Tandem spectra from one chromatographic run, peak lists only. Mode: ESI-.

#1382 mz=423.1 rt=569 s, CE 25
379.1 100
405.0 54

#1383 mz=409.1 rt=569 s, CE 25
365.1 100
391.1 47

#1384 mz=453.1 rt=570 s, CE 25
411.1 93
437.1 100

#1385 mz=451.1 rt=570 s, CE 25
407.1 100
433.0 49

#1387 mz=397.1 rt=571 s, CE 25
353.1 100
379.1 72

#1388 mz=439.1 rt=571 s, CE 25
397.1 99
423.1 100

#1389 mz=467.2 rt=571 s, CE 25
423.1 100
449.1 71

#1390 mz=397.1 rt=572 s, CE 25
355.1 82
381.0 100

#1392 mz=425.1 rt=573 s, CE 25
381.1 100
407.0 75

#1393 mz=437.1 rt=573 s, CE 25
393.1 100
419.0 51

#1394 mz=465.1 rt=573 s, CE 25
421.1 100
447.1 59

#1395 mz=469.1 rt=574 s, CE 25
425.1 100
451.1 88

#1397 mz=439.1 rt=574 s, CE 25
395.1 100
421.1 79

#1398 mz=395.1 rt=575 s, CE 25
351.0 100
377.1 49

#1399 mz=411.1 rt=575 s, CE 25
369.1 97
395.1 100

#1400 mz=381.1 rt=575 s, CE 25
339.0 100
365.0 69

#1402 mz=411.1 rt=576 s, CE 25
367.1 100
393.1 66

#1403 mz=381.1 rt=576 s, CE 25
337.1 100

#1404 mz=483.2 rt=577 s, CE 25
439.1 100
465.1 94

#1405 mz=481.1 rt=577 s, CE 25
437.1 100
463.0 65

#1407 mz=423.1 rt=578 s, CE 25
379.1 100
405.1 47

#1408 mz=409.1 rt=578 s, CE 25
365.1 100
391.0 41

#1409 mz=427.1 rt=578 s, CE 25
383.1 100
409.1 78

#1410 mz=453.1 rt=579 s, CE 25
411.1 100
437.1 97

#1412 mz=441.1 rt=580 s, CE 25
397.1 100
423.0 98

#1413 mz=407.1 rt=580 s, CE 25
363.0 100

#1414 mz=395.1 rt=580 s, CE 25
353.0 100
379.1 74

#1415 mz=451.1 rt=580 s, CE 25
407.1 100

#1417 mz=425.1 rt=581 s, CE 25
381.1 100
407.1 71

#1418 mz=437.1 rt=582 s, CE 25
393.1 100
419.1 52

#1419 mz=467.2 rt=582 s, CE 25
423.0 100
449.0 77

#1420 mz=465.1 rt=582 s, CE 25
421.1 100

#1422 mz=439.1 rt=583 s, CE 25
395.1 100
421.1 66

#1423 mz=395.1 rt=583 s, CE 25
351.1 100
377.1 52

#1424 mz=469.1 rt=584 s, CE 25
425.1 100
451.0 96

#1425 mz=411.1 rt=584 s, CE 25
369.0 100
395.1 92

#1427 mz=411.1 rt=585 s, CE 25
367.1 100
393.1 86

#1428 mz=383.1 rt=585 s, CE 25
339.0 100
365.1 77

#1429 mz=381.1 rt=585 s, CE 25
337.1 100
363.0 52

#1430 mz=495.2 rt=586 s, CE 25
451.1 100

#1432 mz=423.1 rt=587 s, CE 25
379.0 100
405.1 56

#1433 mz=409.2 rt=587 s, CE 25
365.1 100
390.9 48

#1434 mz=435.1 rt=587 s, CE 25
391.0 100

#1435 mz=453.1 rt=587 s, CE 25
411.1 100
437.1 98

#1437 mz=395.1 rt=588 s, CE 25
353.1 100
379.1 67

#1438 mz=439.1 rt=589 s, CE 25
397.1 90
423.1 100

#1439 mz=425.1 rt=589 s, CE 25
383.0 100
409.1 89

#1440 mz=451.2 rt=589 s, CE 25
407.1 100
433.2 56

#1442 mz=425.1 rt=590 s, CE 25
381.1 100
407.0 69

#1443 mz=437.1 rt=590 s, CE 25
393.1 100
419.1 51

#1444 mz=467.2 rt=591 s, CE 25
423.1 100
449.0 64

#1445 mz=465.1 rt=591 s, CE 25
421.1 100
447.1 59

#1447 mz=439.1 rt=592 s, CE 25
395.0 100
421.1 66

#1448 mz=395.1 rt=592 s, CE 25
351.1 100
377.0 51

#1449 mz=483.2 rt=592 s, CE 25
439.0 100
465.1 97

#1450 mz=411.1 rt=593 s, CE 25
369.0 100
395.1 95

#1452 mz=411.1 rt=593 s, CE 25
367.1 100
393.0 72

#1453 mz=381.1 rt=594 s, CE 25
337.0 100

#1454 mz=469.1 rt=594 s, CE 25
425.1 100
451.1 97

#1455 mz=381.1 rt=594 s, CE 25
339.1 100
365.0 70

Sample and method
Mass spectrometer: LTQ FT Ultra
